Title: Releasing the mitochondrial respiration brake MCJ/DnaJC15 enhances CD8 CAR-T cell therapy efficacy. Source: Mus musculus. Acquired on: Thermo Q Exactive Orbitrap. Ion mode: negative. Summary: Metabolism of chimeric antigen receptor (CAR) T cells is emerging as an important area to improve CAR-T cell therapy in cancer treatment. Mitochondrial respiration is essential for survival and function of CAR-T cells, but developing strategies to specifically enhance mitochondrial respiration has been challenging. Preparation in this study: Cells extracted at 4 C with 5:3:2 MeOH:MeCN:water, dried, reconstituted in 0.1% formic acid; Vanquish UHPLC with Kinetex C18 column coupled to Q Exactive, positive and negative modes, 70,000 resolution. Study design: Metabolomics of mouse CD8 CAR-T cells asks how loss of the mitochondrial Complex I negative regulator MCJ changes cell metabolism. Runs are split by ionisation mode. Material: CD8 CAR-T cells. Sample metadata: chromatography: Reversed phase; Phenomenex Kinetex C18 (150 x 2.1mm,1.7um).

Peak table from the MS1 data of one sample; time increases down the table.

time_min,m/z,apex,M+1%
3.18,140.986,5.0e4,-
3.18,485.271,4.3e5,-
3.18,820.777,3.5e5,63
3.18,301.238,2.7e5,25
3.18,487.268,1.6e5,-
3.18,513.365,1.6e5,-
3.18,495.318,1.5e5,-
3.18,369.267,1.1e5,-
3.18,134.897,9.0e4,-
3.18,317.251,8.9e4,-
3.18,790.594,7.8e4,-
3.18,538.377,7.5e4,-
3.18,135.042,6.7e4,-
3.18,656.458,6.3e4,-
3.18,72.017,5.8e4,-
3.18,136.899,5.3e4,-
3.18,166.023,4.9e4,-
3.19,65.059,4.5e5,-
3.19,393.296,3.5e5,-
3.19,533.455,2.2e5,-
3.19,291.210,1.9e5,22
3.19,588.527,9.5e4,-
3.19,395.151,9.4e4,-
3.19,315.189,9.0e4,-
3.19,823.645,5.3e4,-
3.19,91.316,5.3e4,-
3.19,621.404,5.3e4,-
3.19,750.545,5.0e4,-
3.19,203.082,3.7e5,-
3.20,84.009,7.1e4,-
3.20,171.066,6.3e4,-
3.20,511.473,5.8e5,48
3.20,337.236,4.0e5,-
3.20,561.438,3.6e5,39
3.20,65.170,1.3e5,-
3.20,731.631,1.1e5,-
3.20,340.210,7.8e4,-
3.20,572.482,5.5e4,-
3.20,121.944,5.1e4,-
3.21,587.536,6.1e5,-
3.21,159.939,4.4e5,-
3.21,534.459,8.2e4,-
3.21,138.890,7.8e4,-
3.21,215.033,6.2e4,-
3.21,417.205,6.1e4,-
3.21,276.054,5.2e4,-
3.21,91.317,4.9e4,-
3.21,351.221,1.8e5,-
3.21,323.220,1.3e5,-
3.21,146.035,6.9e4,-
3.21,147.019,5.5e4,-
3.22,313.192,2.7e5,18
3.22,134.897,1.0e5,-
3.22,311.296,1.9e5,-
3.22,663.506,1.2e5,-
3.22,379.244,6.1e4,-
3.22,563.248,5.7e4,-
3.23,369.269,1.1e5,-
3.23,789.592,9.5e4,-
3.23,97.328,7.6e4,-
3.23,330.292,5.9e4,-
3.23,82.954,3.4e5,-
3.23,588.539,9.1e4,-
3.23,139.040,4.9e4,-
3.24,160.936,1.2e5,-
3.24,755.641,7.2e4,-
3.24,389.274,5.4e4,-
3.24,173.118,5.2e4,-
3.24,367.246,5.3e4,-
3.24,611.544,5.0e5,42
3.24,375.278,5.2e4,-
3.24,229.108,4.9e4,-
3.25,207.106,1.0e5,-
3.25,366.217,4.9e4,-
3.25,97.328,9.7e4,-
3.25,134.897,9.0e4,-
3.25,365.280,8.4e4,-
3.25,389.284,5.6e4,-
3.25,317.225,5.5e4,-
3.26,271.228,7.2e4,-
3.26,141.019,5.4e4,-
3.26,626.564,5.2e4,-
3.26,78.919,4.4e5,-
3.26,82.954,3.1e5,-
3.26,139.007,5.9e4,-
3.26,641.591,5.6e4,-
3.26,698.513,5.1e4,-
3.27,159.942,1.0e5,-
3.27,97.328,9.6e4,-
3.27,411.234,9.0e4,-
3.27,330.292,5.6e4,-
3.27,343.267,5.2e4,-
3.27,363.252,4.9e4,-
3.27,223.118,4.9e4,-
3.27,160.911,1.2e5,-
3.27,283.256,5.3e4,-
3.27,437.304,5.1e4,-
3.28,604.517,5.5e4,-
3.28,313.079,5.2e4,-
3.28,389.335,6.0e4,-
3.28,79.957,5.4e4,-
3.28,253.217,4.9e4,-
3.28,451.291,4.9e4,-
3.28,134.865,4.8e4,-
3.28,389.292,2.7e5,-
3.28,572.328,7.5e4,-
3.28,512.290,5.1e4,-
3.29,180.034,2.6e5,-
3.29,488.271,6.4e4,-
3.29,257.103,4.9e4,-
3.30,547.422,5.8e4,-
3.30,321.174,4.8e4,-
3.30,403.306,8.4e4,-
3.31,468.290,6.2e4,-
3.31,588.342,5.6e4,-
3.31,393.278,4.2e5,26
3.31,407.266,5.7e4,-
3.31,203.056,4.8e4,-
3.32,417.322,3.2e5,29
3.32,207.106,1.0e5,-
3.32,86.000,5.8e4,-
3.32,450.297,5.6e4,-
3.32,122.976,5.0e4,-
3.33,394.299,9.3e4,-
3.33,155.002,5.1e4,-
3.34,369.268,1.2e5,-
3.34,116.035,4.8e4,-
3.35,180.034,2.4e5,-
3.35,571.325,1.5e5,-
3.35,521.387,6.4e4,-
3.35,816.576,5.9e4,-
3.35,885.549,5.6e4,-
3.35,367.246,5.4e4,-
3.35,79.957,5.0e4,-
3.35,780.518,4.8e4,-
3.37,97.328,9.5e4,-
3.37,369.268,8.8e4,-
3.37,255.590,6.3e4,-
3.37,345.883,5.2e4,-
3.37,135.895,6.0e5,-
3.37,369.259,2.0e5,-
3.37,227.015,5.6e4,-
3.37,459.351,4.8e4,-
3.38,698.513,5.1e4,-
3.38,134.897,1.1e5,-
3.38,365.279,8.1e4,-
3.38,257.846,5.9e4,-
3.38,112.986,5.7e5,-
3.39,159.939,4.8e5,-
3.39,207.106,1.0e5,-
3.39,119.947,1.6e5,-
3.39,97.328,8.6e4,-
3.39,370.262,5.0e4,-
3.40,242.176,5.0e4,-
3.40,618.485,5.5e4,-
3.41,126.965,4.5e5,-
3.41,214.859,1.8e5,-
3.41,141.019,5.6e4,-
3.42,134.897,1.4e5,-
3.42,146.966,9.6e4,-
3.42,344.170,8.6e4,-
3.42,316.779,5.8e4,-
3.42,164.035,5.1e4,-
3.42,365.280,9.1e4,-
3.43,369.268,8.9e4,-
3.43,445.372,5.4e4,-
3.43,352.207,5.4e4,-
3.43,137.987,5.2e4,-
3.43,704.569,7.5e4,-
3.43,199.090,4.8e4,-
3.44,389.292,2.2e5,-
3.44,241.108,5.7e4,-
3.44,521.387,4.9e4,-
3.44,97.328,8.3e4,-
3.44,215.051,5.8e4,-
3.44,395.239,4.8e4,-
3.45,135.895,5.7e5,-
3.45,187.134,5.3e4,-
3.45,162.914,8.6e4,-
3.46,112.986,6.1e5,-
3.46,201.906,1.6e5,-
3.46,160.937,1.4e5,-
3.46,134.897,9.5e4,-
3.47,585.360,5.4e4,-
3.47,159.939,5.1e5,-
3.47,97.328,7.9e4,-
3.47,171.030,5.6e4,-
3.47,114.949,1.5e5,-
3.48,82.972,5.9e4,-
3.48,103.004,5.8e4,-
3.49,599.544,1.2e5,62
3.49,249.078,8.2e4,-
3.49,273.098,4.9e4,-
3.49,155.866,9.0e4,-
3.49,525.201,7.3e4,-
3.50,269.249,4.7e5,21
3.50,159.939,4.8e5,-
3.50,158.912,1.3e5,-
3.50,218.852,1.1e5,-
3.50,343.886,9.1e4,-
